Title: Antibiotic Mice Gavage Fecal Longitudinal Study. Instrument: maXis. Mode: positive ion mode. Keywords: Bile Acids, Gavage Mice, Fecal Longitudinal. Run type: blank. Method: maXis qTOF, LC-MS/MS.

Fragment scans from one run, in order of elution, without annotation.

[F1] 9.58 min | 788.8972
very strong (over 50%) | 184.0728
strong (15 to 50%) | 117.0912
medium (4 to 15%) | 103.0780, 115.0796, 135.0058, 157.1196, 175.0862, 175.1346, 185.0744, 190.9031, 199.0942, 205.1266, 233.1581, 235.1555, 251.1793, 294.1053, 349.2551, 442.3400, 457.2334, 607.3737

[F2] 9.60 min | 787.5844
very strong (over 50%) | 184.0727
medium (4 to 15%) | 81.0672, 86.0988, 87.0458, 117.0909, 133.0822, 143.1030, 160.1477, 175.1311, 185.0771, 205.1459, 233.1709, 299.2699, 300.3093, 410.9546, 784.4802, 784.5750
weak (up to 4%) | 147.1002, 602.5230, 644.0026

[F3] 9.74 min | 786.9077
very strong (over 50%) | 184.0738, 233.1758
strong (15 to 50%) | 117.0907, 175.1330
medium (4 to 15%) | 103.0729, 115.0756, 127.0789, 133.0826, 143.1079, 147.1032, 157.1192, 167.1337, 180.1379, 188.1267, 190.8743, 191.1280, 215.1635, 234.1897, 235.1502, 289.2004, 293.1990, 355.9418, 367.2710, 371.2346, 524.3056, 674.5216, 784.4825, 784.5861

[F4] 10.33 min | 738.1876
very strong (over 50%) | 117.0923, 175.1312, 233.1733
strong (15 to 50%) | 115.0773, 157.1210, 176.1385, 291.2177, 306.2791, 309.2278, 389.2501, 447.2871, 505.3380, 563.3643
medium (4 to 15%) | 99.0793, 101.0996, 137.1116, 156.0958, 159.1391, 192.1616, 215.1639, 234.1709, 273.1979, 313.1996, 349.2558, 407.3057, 506.3517, 561.3636, 679.4668

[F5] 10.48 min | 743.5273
very strong (over 50%) | 117.0904, 157.1207, 175.1323, 186.1234, 233.1744, 447.2916, 505.3378
strong (15 to 50%) | 87.0422, 99.0797, 115.0758, 215.1462, 234.1773, 255.1566, 264.1826, 273.1851, 273.2106, 291.2170, 306.2754, 331.2243, 389.2507, 409.2573, 438.2896, 506.3408, 563.3719, 621.4232, 622.4155, 679.4587, 737.5159

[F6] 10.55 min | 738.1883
very strong (over 50%) | 117.0902, 175.1308, 233.1743
strong (15 to 50%) | 115.0769, 157.1199, 186.1267, 255.1543, 291.2166, 389.2547, 447.2943, 505.3333, 563.3777, 621.4211
medium (4 to 15%) | 99.0805, 173.1164, 215.1478, 234.1797, 271.1894, 306.2802, 309.2254, 331.2116, 349.2535, 407.2986, 433.2265, 617.5163, 622.4211, 679.4583, 732.5418

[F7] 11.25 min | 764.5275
very strong (over 50%) | 764.5300
strong (15 to 50%) | 117.0902, 186.1221, 215.1431, 273.1902, 409.2723, 438.2857, 467.3100, 467.8118, 496.3280
medium (4 to 15%) | 157.1186, 175.1337, 233.1733, 247.8265, 248.1689, 267.1806, 313.2007, 371.2462, 389.2511, 409.7699, 438.7863, 447.2927, 505.3357, 563.3799, 583.3901, 621.4244, 679.4593, 737.5015

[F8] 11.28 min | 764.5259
very strong (over 50%) | 764.5270
strong (15 to 50%) | 157.1208, 186.1209, 215.1442, 233.1733, 244.1642, 247.8298, 273.1907, 302.2089, 380.2473, 389.2499, 409.2620, 409.7706, 438.2872, 447.2906, 467.3087, 505.3329
medium (4 to 15%) | 117.0925, 175.1346, 267.1759, 351.2234, 380.7463, 467.8044, 496.8314, 525.3445, 621.4208, 679.4638, 737.4956

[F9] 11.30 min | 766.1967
very strong (over 50%) | 764.1929, 764.5259
strong (15 to 50%) | 117.0910, 186.1254, 233.1752, 244.1690, 286.8570, 409.2696, 438.2903, 438.7891, 447.2933, 467.3039, 505.3381, 563.3792
medium (4 to 15%) | 115.0786, 157.1018, 247.8242, 267.1707, 273.1879, 306.2010, 380.2418, 389.2527, 445.2494, 525.3475, 583.8834, 621.4178, 622.4290, 738.4984

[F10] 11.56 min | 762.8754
very strong (over 50%) | 117.0913, 157.1214, 175.1297, 186.1242, 215.1472, 247.8275, 267.1746, 273.1841, 302.2060, 389.2555, 409.7674, 438.2849, 438.7860, 447.2922, 467.3055, 467.8097, 496.3289, 496.8313, 505.3292, 737.4989
strong (15 to 50%) | 233.1740, 248.1658, 305.8643, 409.2621, 525.3468, 563.3762, 583.3864, 679.4626

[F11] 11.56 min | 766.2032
very strong (over 50%) | 764.1914, 764.5364
strong (15 to 50%) | 117.0909, 186.1234, 215.1474, 305.8756, 438.2891, 467.3111
medium (4 to 15%) | 115.0741, 157.1246, 233.1744, 244.1729, 247.8302, 273.1886, 286.8571, 302.2043, 313.2079, 409.2674, 438.7849, 447.2923, 467.8166, 496.3294, 505.3218, 525.3478, 554.3711, 554.8719, 583.3920, 737.5082

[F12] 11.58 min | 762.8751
very strong (over 50%) | 117.0916, 157.1178, 175.1335, 186.1269, 215.1443, 380.2475, 409.2681, 438.2861, 467.3120, 467.8118, 496.3245, 737.5031
strong (15 to 50%) | 115.0773, 206.1413, 233.1774, 244.1676, 247.8287, 267.1738, 273.1871, 302.2108, 389.2505, 447.2914, 505.3366, 525.8450, 554.3685, 563.3825, 621.4232, 679.4635

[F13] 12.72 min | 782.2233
very strong (over 50%) | 157.1205, 175.1289, 186.1238, 215.1450, 233.1749, 244.1668, 247.8299, 273.1902, 380.2432, 409.2652, 438.2873, 467.3113, 496.3270, 525.3526, 554.3747, 583.3864
strong (15 to 50%) | 117.0930, 228.8156, 267.1751, 302.2047, 389.2431, 447.3047, 467.8091, 496.8162, 554.8751, 563.3758, 679.4609, 737.5057

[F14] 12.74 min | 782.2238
very strong (over 50%) | 117.0908, 186.1255, 215.1430, 233.1737, 244.1642, 247.8303, 267.1747, 409.2652, 409.7639, 438.2850
strong (15 to 50%) | 99.0802, 157.1231, 175.1325, 206.1376, 235.1615, 273.1917, 286.8527, 306.2030, 351.2291, 380.2462, 389.2478, 438.7932, 447.2932, 467.3101, 467.8080, 496.3205, 525.3459, 621.4178

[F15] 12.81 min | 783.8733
very strong (over 50%) | 117.0909, 438.2869, 783.8753
strong (15 to 50%) | 99.0816, 115.0767, 157.1203, 175.1327, 186.1244, 215.1458, 233.1751, 244.1640, 247.8285, 267.1760, 273.1867, 380.2458, 380.7494, 389.2495, 409.2656, 409.7621, 438.7881, 447.2903, 467.3081, 496.8442, 505.3361, 554.3784, 583.8949, 621.4194, 737.5031
